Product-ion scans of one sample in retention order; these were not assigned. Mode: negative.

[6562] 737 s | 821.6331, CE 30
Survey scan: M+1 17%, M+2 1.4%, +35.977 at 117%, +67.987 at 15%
1) 78.9586|6%
2) 168.0429|40%
3) 169.0461|7%
4) 277.2173|33%
5) 278.2209|17%
6) 279.2330|38%
7) 280.2364|32%
8) 281.2482|12%
9) 282.2512|7%
10) 283.2653|11%
11) 284.2678|9%
12) 493.3494|4%
13) 760.6066|6%
14) 761.6089|100%

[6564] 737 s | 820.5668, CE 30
1) 78.9589|7%
2) 122.9852|3%
3) 168.0430|34%
4) 169.0465|4%
5) 269.2493|3%
6) 270.2518|4%
7) 277.2173|21%
8) 279.2330|31%
9) 281.2488|11%
10) 282.2521|6%
11) 283.2658|8%
12) 759.6037|4%
13) 760.6060|100%
14) 770.5718|3%

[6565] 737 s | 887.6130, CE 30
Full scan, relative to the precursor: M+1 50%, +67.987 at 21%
1) 95.1217|4%
2) 112.9855|100%
3) 223.1125|4%
4) 239.7331|4%
5) 288.8365|4%
6) 407.4553|5%
7) 407.4848|6%
8) 434.7120|4%
9) 625.7172|5%
10) 658.4396|4%
11) 759.6018|25%

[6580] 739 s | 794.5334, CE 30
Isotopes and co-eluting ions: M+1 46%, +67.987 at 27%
1) 255.2325|4%
2) 277.2171|3%
3) 279.2329|100%
4) 281.2487|9%
5) 446.3047|4%
6) 464.3147|11%
7) 726.5430|8%

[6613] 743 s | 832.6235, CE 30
1) 78.9589|9%
2) 168.0430|52%
3) 169.0465|5%
4) 279.2330|82%
5) 280.2363|85%
6) 281.2394|20%
7) 281.2505|9%
8) 282.2520|19%
9) 283.2654|27%
10) 284.2676|29%
11) 285.2707|11%
12) 510.3481|4%
13) 771.6046|5%
14) 772.6064|100%

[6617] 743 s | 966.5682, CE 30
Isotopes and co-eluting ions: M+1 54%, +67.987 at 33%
1) 112.9854|100%
2) 135.0415|3%
3) 135.8776|3%
4) 148.8061|3%
5) 148.8142|6%
6) 148.8226|7%
7) 148.8315|13%
8) 148.8414|7%
9) 148.8495|7%
10) 148.8675|4%
11) 510.5009|3%
12) 529.3138|3%
13) 653.6319|3%
14) 680.6145|3%

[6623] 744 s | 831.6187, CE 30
1) 78.9588|3%
2) 168.0430|30%
3) 224.0693|2%
4) 279.2330|100%
5) 280.2364|63%
6) 281.2487|23%
7) 282.2521|16%
8) 283.2643|36%
9) 284.2677|23%
10) 508.3410|3%
11) 509.3448|4%
12) 771.6035|54%

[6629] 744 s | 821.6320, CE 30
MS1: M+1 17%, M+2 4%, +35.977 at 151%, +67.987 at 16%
1) 78.9587|5%
2) 122.9848|4%
3) 168.0430|45%
4) 277.2173|11%
5) 278.2207|7%
6) 279.2332|29%
7) 280.2361|19%
8) 281.2490|5%
9) 282.2526|4%
10) 283.2642|6%
11) 284.2683|4%
12) 760.6046|6%
13) 761.6097|100%
14) 771.6002|7%

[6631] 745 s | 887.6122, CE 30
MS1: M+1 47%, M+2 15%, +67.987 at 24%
1) 107.1206|4%
2) 112.9855|100%
3) 152.9271|4%
4) 258.2827|4%
5) 407.0936|6%
6) 407.1250|5%
7) 407.1522|5%
8) 429.5150|5%
9) 626.1606|5%
10) 759.6007|30%

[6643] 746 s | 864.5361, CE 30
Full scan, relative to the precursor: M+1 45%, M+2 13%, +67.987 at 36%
1) 112.9854|3%
2) 174.0177|2%
3) 279.2331|26%
4) 280.2361|5%
5) 281.2488|100%
6) 309.3507|3%
7) 446.3056|4%
8) 464.3152|9%
9) 467.5222|3%
10) 562.4171|3%
11) 728.5602|40%
12) 812.8053|3%
13) 817.2825|3%
14) 818.4644|3%

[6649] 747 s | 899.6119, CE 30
1) 112.9855|100%
2) 148.8089|2%
3) 148.8194|5%
4) 148.8282|8%
5) 148.8387|8%
6) 148.8480|5%
7) 148.8759|2%
8) 168.0424|3%
9) 279.2321|4%
10) 279.8626|3%
11) 464.8866|2%
12) 488.5695|2%
13) 640.3887|2%
14) 771.6002|10%

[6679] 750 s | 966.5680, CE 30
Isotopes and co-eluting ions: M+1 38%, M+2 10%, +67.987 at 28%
1) 92.9030|5%
2) 95.1019|5%
3) 98.0694|5%
4) 112.9855|100%
5) 115.0725|6%
6) 184.1931|5%
7) 205.1228|5%
8) 286.8271|6%
9) 383.8342|6%
10) 407.2647|7%
11) 538.6052|6%
12) 607.8236|5%
13) 694.3460|6%

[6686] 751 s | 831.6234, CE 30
1) 78.9589|3%
2) 168.0431|28%
3) 224.0695|3%
4) 279.2331|100%
5) 280.2365|63%
6) 281.2487|22%
7) 282.2521|15%
8) 283.2643|36%
9) 284.2678|21%
10) 508.3417|3%
11) 509.3428|3%
12) 771.6036|47%

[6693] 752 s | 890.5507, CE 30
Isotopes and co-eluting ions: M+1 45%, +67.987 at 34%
1) 112.9853|4%
2) 279.2330|100%
3) 474.3361|3%
4) 492.3456|9%
5) 754.5758|28%

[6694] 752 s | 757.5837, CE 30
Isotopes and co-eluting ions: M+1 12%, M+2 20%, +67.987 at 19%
1) 279.2331|76%
2) 280.2365|100%
3) 281.2369|42%
4) 282.2399|7%
5) 282.2526|11%
6) 406.9648|2%
7) 475.3392|4%
8) 493.3490|5%
9) 494.3552|7%
10) 495.3578|6%
11) 757.5899|9%

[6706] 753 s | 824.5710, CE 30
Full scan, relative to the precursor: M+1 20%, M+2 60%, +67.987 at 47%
1) 279.2330|100%
2) 280.2365|49%
3) 281.2371|15%
4) 406.7344|2%
5) 474.3344|2%
6) 492.3471|3%
7) 493.3495|4%
8) 494.3571|6%
9) 756.5866|13%
10) 764.6247|3%

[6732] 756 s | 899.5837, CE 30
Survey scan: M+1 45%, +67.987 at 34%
1) 112.9855|100%
2) 262.8105|4%
3) 279.2342|5%
4) 292.0122|4%
5) 305.9195|4%
6) 308.7909|5%
7) 324.2843|5%
8) 502.6581|4%
9) 544.1676|5%
10) 591.7293|5%
11) 611.2474|4%
12) 621.1764|4%
13) 656.5110|4%
14) 771.6038|5%

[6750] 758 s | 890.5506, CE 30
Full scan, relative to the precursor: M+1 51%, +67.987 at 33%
1) 102.9565|3%
2) 112.9852|4%
3) 279.2329|100%
4) 474.3353|4%
5) 492.3471|9%
6) 754.5759|25%

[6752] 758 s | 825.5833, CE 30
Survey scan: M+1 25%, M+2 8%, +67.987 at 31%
1) 279.2330|100%
2) 280.2364|70%
3) 281.2486|2%
4) 282.2520|3%
5) 476.3508|2%
6) 477.3538|3%
7) 494.3633|6%
8) 495.3657|7%
9) 757.5947|20%

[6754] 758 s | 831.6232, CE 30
1) 78.9589|3%
2) 168.0431|17%
3) 224.0698|2%
4) 279.2331|100%
5) 280.2365|64%
6) 281.2487|22%
7) 282.2521|14%
8) 283.2644|35%
9) 284.2679|24%
10) 508.3428|3%
11) 509.3441|5%
12) 771.6026|30%

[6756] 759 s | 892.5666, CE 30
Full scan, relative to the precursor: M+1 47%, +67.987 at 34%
1) 104.9538|3%
2) 112.9852|2%
3) 279.2330|100%
4) 280.2363|8%
5) 406.9934|2%
6) 476.3504|2%
7) 494.3618|10%
8) 756.5908|32%

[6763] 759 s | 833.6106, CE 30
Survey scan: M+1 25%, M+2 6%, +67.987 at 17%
1) 168.0431|16%
2) 255.2331|2%
3) 281.2488|100%
4) 282.2521|63%
5) 283.2643|44%
6) 284.2678|28%
7) 508.3413|4%
8) 509.3447|4%
9) 773.6169|34%

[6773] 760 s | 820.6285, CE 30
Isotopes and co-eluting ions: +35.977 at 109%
1) 78.9588|9%
2) 168.0430|38%
3) 277.2170|17%
4) 279.2329|63%
5) 281.2486|19%
6) 282.2508|5%
7) 283.2640|15%
8) 367.7059|6%
9) 406.7348|5%
10) 465.8196|5%
11) 528.5368|6%
12) 549.6531|6%
13) 662.7511|5%
14) 760.6065|100%

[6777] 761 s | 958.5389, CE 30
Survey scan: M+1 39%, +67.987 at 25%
1) 102.9564|18%
2) 112.9853|16%
3) 148.8132|10%
4) 148.8227|13%
5) 148.8329|23%
6) 148.8434|11%
7) 148.8527|11%
8) 148.8622|6%
9) 148.8708|7%
10) 279.2329|100%
11) 492.3447|8%
12) 571.3597|6%
13) 754.5751|26%
14) 764.1144|6%

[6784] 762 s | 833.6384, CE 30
1) 168.0430|14%
2) 224.0691|2%
3) 281.2487|100%
4) 282.2520|67%
5) 283.2643|41%
6) 284.2676|29%
7) 508.3402|4%
8) 509.3442|4%
9) 773.6161|25%

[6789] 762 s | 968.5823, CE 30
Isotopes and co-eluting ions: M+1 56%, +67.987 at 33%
1) 93.9910|2%
2) 112.9855|100%
3) 191.1798|3%
4) 196.8197|2%
5) 196.8304|2%
6) 281.2479|3%
7) 343.2185|2%
8) 406.7448|2%
9) 519.5059|2%
10) 591.3011|2%
11) 784.8914|3%
12) 894.1063|3%

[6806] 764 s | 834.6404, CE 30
1) 78.9587|4%
2) 168.0430|24%
3) 169.0461|3%
4) 281.2487|99%
5) 282.2520|100%
6) 283.2542|20%
7) 283.2644|28%
8) 284.2678|38%
9) 285.2704|15%
10) 509.3453|4%
11) 510.3471|4%
12) 773.6165|3%
13) 774.6216|44%

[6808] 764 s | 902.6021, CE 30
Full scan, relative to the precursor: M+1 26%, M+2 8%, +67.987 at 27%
1) 112.9855|100%
2) 123.1090|6%
3) 202.0711|6%
4) 260.8232|7%
5) 406.9885|7%
6) 409.0255|6%
7) 451.9589|6%
8) 538.1724|7%
9) 539.4203|7%
10) 841.8529|7%

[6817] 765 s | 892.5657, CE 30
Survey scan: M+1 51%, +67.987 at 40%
1) 93.1053|3%
2) 102.9566|5%
3) 104.9536|6%
4) 114.0210|3%
5) 123.1276|3%
6) 171.9796|3%
7) 279.2330|100%
8) 280.2346|3%
9) 408.1765|3%
10) 494.3625|5%
11) 543.1925|3%
12) 628.8749|3%
13) 756.5924|37%
14) 868.0974|3%

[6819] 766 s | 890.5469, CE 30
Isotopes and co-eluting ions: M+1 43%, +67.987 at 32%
1) 102.9567|18%
2) 279.2330|100%
3) 288.0379|3%
4) 324.0528|3%
5) 340.0944|3%
6) 349.1556|3%
7) 370.0191|3%
8) 392.6603|3%
9) 406.7846|3%
10) 406.8200|3%
11) 474.3369|7%
12) 492.3465|10%
13) 754.5762|20%
14) 838.1038|3%

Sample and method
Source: Helicoverpa armigera
Acquired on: Thermo Fusion Tribrid Orbitrap
Time: late response (48 h)
Medium: artificial diet
Method: negative mode
Treatment: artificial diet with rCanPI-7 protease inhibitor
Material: whole larvae
This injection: sample source: Late
Dataset: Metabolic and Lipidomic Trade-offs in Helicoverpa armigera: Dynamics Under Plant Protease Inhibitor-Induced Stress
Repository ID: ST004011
